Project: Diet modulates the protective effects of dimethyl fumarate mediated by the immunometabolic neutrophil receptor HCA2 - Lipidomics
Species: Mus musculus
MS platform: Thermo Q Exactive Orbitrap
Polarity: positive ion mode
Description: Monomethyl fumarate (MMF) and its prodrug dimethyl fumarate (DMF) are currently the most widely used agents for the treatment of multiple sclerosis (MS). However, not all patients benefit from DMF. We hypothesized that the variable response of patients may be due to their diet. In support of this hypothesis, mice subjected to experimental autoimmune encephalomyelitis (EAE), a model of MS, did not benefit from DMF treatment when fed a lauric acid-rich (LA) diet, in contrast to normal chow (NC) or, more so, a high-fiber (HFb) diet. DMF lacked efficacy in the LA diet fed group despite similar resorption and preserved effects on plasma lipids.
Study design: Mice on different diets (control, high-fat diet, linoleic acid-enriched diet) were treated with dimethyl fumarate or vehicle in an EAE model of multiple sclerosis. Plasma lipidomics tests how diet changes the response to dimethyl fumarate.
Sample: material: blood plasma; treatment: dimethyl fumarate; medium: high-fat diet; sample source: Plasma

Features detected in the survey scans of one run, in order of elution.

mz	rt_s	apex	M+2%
933.459	76	4.5e6	-
541.257	76	4.1e6	-
631.357	76	4.1e6	-
653.331	76	3.5e6	-
895.511	76	3.3e6	-
977.483	76	3.1e6	-
1463.806	78	1.0e7	-
1215.623	78	1.0e7	-
1479.780	78	1.0e7	-
1507.828	78	9.1e6	-
1171.598	78	8.7e6	-
1111.597	78	7.5e6	-
829.433	78	6.6e6	-
785.408	78	6.3e6	-
917.485	78	6.2e6	-
1551.855	78	5.6e6	-
697.357	78	5.6e6	-
1083.546	78	4.9e6	-
749.909	78	3.3e6	-
1595.881	80	5.6e6	-
305.154	80	4.5e6	-
721.416	80	3.9e6	-
1639.907	80	3.6e6	-
330.059	80	2.7e6	-
1194.698	83	2.9e6	-
321.161	83	1.4e6	-
615.709	85	4.3e6	-
695.922	85	1.6e6	-
331.042	88	3.3e6	-
356.216	88	1.4e6	-
443.237	91	3.5e6	-
471.185	91	1.5e6	-
293.096	91	1.1e6	-
346.007	91	8.7e5	-
369.261	91	8.6e5	-
886.559	91	7.3e5	-
909.074	91	7.0e5	-
843.035	91	6.9e5	-
504.168	94	4.3e6	34
467.270	94	1.4e6	-
321.240	94	1.2e6	-
302.017	94	9.0e5	-
820.521	94	8.5e5	-
279.092	94	4.8e5	-
295.225	94	4.8e5	-
626.401	94	4.4e5	-
670.427	94	4.4e5	-
597.385	94	2.3e5	-
582.376	94	2.2e5	-
501.286	95	2.3e6	-
512.331	95	2.1e6	-
389.154	95	1.2e6	-
798.508	95	6.0e5	-
405.128	95	5.1e5	-
350.147	95	5.1e5	-
776.494	95	4.1e5	-
369.201	95	3.5e5	-
843.538	95	3.1e5	-
907.562	95	2.9e5	-
772.484	95	2.8e5	-
689.080	95	2.2e5	-
261.144	95	2.2e5	-
302.148	98	1.9e6	-
289.105	98	1.3e6	-
335.146	98	9.6e5	-
612.061	98	6.1e5	-
865.551	98	5.4e5	-
641.076	98	4.4e5	-
439.275	98	3.9e5	-
627.071	98	3.2e5	-
536.331	98	3.0e5	-
845.518	98	2.5e5	-
346.017	98	2.3e5	-
316.163	100	1.2e6	-
264.194	100	4.5e5	-
317.054	100	2.8e5	-
667.095	100	2.8e5	-
698.024	100	2.7e5	-
518.320	100	2.7e5	-
453.164	100	2.6e5	-
921.580	100	1.9e5	-
720.007	100	1.9e5	-
351.011	100	1.8e5	-
727.028	100	1.8e5	-
753.471	101	1.1e6	-
353.227	101	1.0e6	-
301.096	101	7.3e5	-
435.211	101	4.7e5	-
419.237	101	4.4e5	-
368.277	101	4.3e5	-
769.444	101	3.9e5	-
445.230	101	3.9e5	-
415.209	101	2.8e5	-
303.120	101	2.7e5	-
649.749	101	2.6e5	-
876.549	101	2.5e5	-
461.203	101	2.5e5	-
583.251	101	2.5e5	-
679.771	101	2.1e5	-
538.347	101	1.9e5	-
704.041	101	1.9e5	-
558.314	101	1.9e5	-
409.253	104	4.4e6	-
425.227	104	3.4e6	-
513.275	104	3.9e5	-
344.277	104	3.6e5	-
263.080	104	3.3e5	-
877.555	104	2.8e5	-
411.269	104	2.7e5	-
900.069	105	2.7e5	-
351.250	105	2.3e5	-
694.781	105	2.1e5	-
834.030	105	2.0e5	-
337.102	105	2.0e5	-
636.079	107	2.6e5	-
621.070	107	2.5e5	-
367.243	107	2.4e5	-
549.332	107	2.0e5	-
856.043	108	2.0e5	-
394.292	111	2.6e5	-
923.091	111	2.1e5	-
370.292	112	6.4e5	-
540.362	112	5.0e5	-
337.232	112	2.3e5	-
901.078	114	2.8e5	-
490.289	116	5.9e5	-
534.315	116	5.0e5	-
878.563	116	4.3e5	-
812.523	116	3.5e5	-
560.330	116	3.1e5	-
679.434	116	2.7e5	-
922.589	116	2.6e5	-
650.755	116	2.4e5	-
335.217	117	1.8e6	-
351.190	117	9.0e5	7
413.284	117	3.8e5	-
834.537	117	3.4e5	-
318.238	117	2.7e5	-
790.511	117	2.2e5	-
439.274	119	4.5e6	4
396.308	119	3.5e5	-
321.239	124	2.3e5	-
536.331	125	3.4e5	-
478.318	125	3.3e5	-
305.245	127	5.3e5	-
588.302	129	2.0e5	-
455.270	131	5.7e6	3
394.329	131	1.1e6	-
372.308	131	9.5e5	-
543.325	131	3.4e5	-
564.303	131	2.0e5	-
422.324	131	1.8e5	-
613.331	131	1.8e5	-
514.288	134	4.9e5	-
320.254	134	4.7e5	-
924.567	134	4.0e5	-
860.871	134	3.9e5	-
947.839	134	2.5e5	-
948.924	134	2.3e5	-
848.027	134	2.0e5	-
957.259	134	2.0e5	-
636.416	134	1.9e5	-
739.493	136	2.6e6	12
492.306	136	1.8e6	-
915.070	136	4.2e5	-
934.583	136	4.1e5	-
383.201	136	4.0e5	-
799.497	136	3.1e5	-
889.887	136	3.0e5	-
970.104	136	2.9e5	-
919.239	136	2.8e5	-
870.038	136	2.5e5	-
813.529	136	2.2e5	-
879.567	136	2.1e5	-
901.581	136	1.9e5	-
837.019	136	1.8e5	-
946.328	136	1.8e5	-
540.303	137	6.2e6	-
490.288	137	3.3e6	-
481.230	137	2.0e6	-
556.277	137	1.5e6	-
500.311	137	1.3e6	-
431.214	137	9.8e5	-
450.295	137	9.4e5	-
506.262	137	8.5e5	-
904.562	137	5.3e5	-
881.552	137	5.0e5	-
1007.606	137	4.9e5	-
985.617	137	4.9e5	-
903.814	137	4.3e5	-
858.781	137	3.9e5	-
665.264	137	3.1e5	-
968.845	137	3.1e5	-
885.303	137	2.6e5	-
792.993	137	2.5e5	-
1066.658	137	2.2e5	-
987.615	137	1.9e5	-
398.324	140	9.2e5	-
936.077	140	4.7e5	-
924.819	140	4.3e5	-
